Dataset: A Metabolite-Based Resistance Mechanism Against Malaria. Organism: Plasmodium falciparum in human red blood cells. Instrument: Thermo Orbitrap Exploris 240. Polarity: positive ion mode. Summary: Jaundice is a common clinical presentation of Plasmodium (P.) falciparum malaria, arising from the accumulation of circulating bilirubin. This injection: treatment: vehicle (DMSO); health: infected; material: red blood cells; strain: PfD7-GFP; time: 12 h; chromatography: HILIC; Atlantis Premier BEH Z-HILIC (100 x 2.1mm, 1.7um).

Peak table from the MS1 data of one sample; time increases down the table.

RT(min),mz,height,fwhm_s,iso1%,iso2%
14.15,846.9982,9.3e4,7,-,-
14.15,630.0695,9.3e4,8,-,-
14.15,844.1648,8.4e4,9,-,-
14.15,779.6089,7.1e4,9,-,-
14.15,625.1141,7.1e4,6,-,-
14.15,845.7742,7.1e4,13,-,-
14.15,794.5777,7.1e4,10,-,-
14.15,204.0861,6.1e4,6,-,-
14.17,896.4081,1.8e5,6,-,-
14.17,802.3659,1.2e5,18,-,-
14.17,837.1055,1.1e5,12,-,-
14.17,723.4304,1.1e5,6,-,-
14.17,857.2682,9.5e4,7,-,-
14.17,844.3306,7.9e4,12,-,-
14.18,896.5878,1.7e5,6,-,-
14.18,842.9999,1.2e5,13,-,-
14.18,839.8327,1.0e5,9,-,-
14.18,894.1713,1.0e5,9,-,-
14.18,291.1294,1.0e5,6,-,-
14.18,844.6078,9.4e4,16,-,-
14.18,838.6080,8.6e4,29,-,-
14.18,838.5552,8.6e4,6,-,-
14.18,756.5989,8.3e4,19,-,-
14.18,848.0536,7.1e4,12,-,-
14.20,319.1606,3.6e5,6,-,-
14.20,799.3166,2.9e5,16,-,-
14.20,757.5013,2.7e5,9,-,-
14.20,847.1090,1.5e5,6,-,-
14.20,893.8192,1.1e5,21,-,-
14.20,839.2756,9.8e4,13,-,-
14.20,758.4006,9.1e4,20,-,-
14.20,798.7374,7.8e4,13,-,-
14.20,837.1612,7.0e4,10,-,-
14.21,842.8324,2.2e5,5,-,-
14.21,850.5031,1.1e5,9,-,-
14.21,844.3856,1.1e5,17,-,-
14.21,462.1934,6.6e4,6,-,-
14.21,795.6275,6.3e4,9,-,-
14.23,838.9419,1.5e5,10,40,-
14.23,800.0492,1.4e5,22,-,-
14.23,798.4728,1.3e5,15,-,-
14.23,888.2318,9.6e4,6,71,-
14.23,837.3861,9.4e4,9,-,-
14.23,802.5751,9.4e4,6,-,-
14.23,844.9978,8.1e4,7,-,-
14.23,888.4672,8.0e4,6,-,-
14.23,894.2887,7.1e4,17,-,-
14.23,797.7358,6.8e4,12,-,-
14.23,887.1118,6.4e4,8,-,-
14.23,756.9500,6.1e4,8,-,-
14.24,846.8862,1.1e5,20,-,-
14.24,888.5849,1.0e5,12,-,-
14.24,858.1693,1.0e5,12,-,-
14.24,885.5209,1.0e5,12,-,-
14.24,896.8200,9.6e4,10,-,-
14.24,793.9981,9.0e4,6,73,-
14.24,858.2268,8.7e4,6,-,-
14.24,887.5244,8.5e4,8,-,-
14.24,839.4993,8.4e4,6,-,-
14.24,887.6429,7.3e4,8,-,-
14.24,795.4195,6.6e4,6,-,-
14.24,794.3660,6.2e4,16,-,-
14.26,893.2350,3.2e5,4,-,-
14.26,793.1552,1.0e5,8,-,-
14.26,887.1734,9.5e4,7,-,-
14.26,800.1023,8.9e4,17,-,-
14.28,798.0000,1.4e5,14,-,-
14.28,779.4252,1.2e5,10,-,-
14.28,375.3210,1.1e5,48,-,-
14.28,779.6996,8.8e4,29,-,-
14.28,757.7009,8.4e4,7,-,-
14.28,889.4674,7.9e4,6,-,-
14.29,840.3878,3.1e5,8,-,-
14.29,204.1338,1.6e5,6,-,-
14.29,797.8418,1.4e5,16,-,-
14.29,441.1100,1.4e5,6,-,-
14.29,795.4719,1.0e5,10,-,-
14.29,262.1393,9.7e4,6,-,-
14.29,844.1103,9.2e4,26,-,-
14.31,839.7222,1.4e5,7,-,-
14.31,723.2393,1.4e5,13,-,-
14.31,794.6297,1.2e5,16,-,-
14.31,894.4659,8.3e4,13,-,-
14.31,755.0972,7.4e4,6,-,-
14.32,893.5289,1.5e5,17,-,-
14.32,805.5819,1.3e5,14,-,-
14.32,890.1758,9.8e4,9,-,-
14.32,795.8405,8.7e4,11,-,-
14.32,890.2938,7.2e4,12,-,-
14.34,721.4778,2.2e5,10,-,-
14.34,840.1650,1.4e5,25,-,-
14.34,802.1027,1.2e5,13,-,-
14.34,890.2342,1.1e5,9,-,-
14.34,793.2592,9.2e4,12,-,-
14.34,885.4092,8.1e4,16,-,-
14.35,887.9376,1.6e5,7,-,-
14.35,888.4090,1.3e5,10,-,-
14.35,779.5166,9.1e4,7,-,-
14.37,759.2006,1.9e5,17,-,-
14.37,795.9995,1.5e5,5,-,-
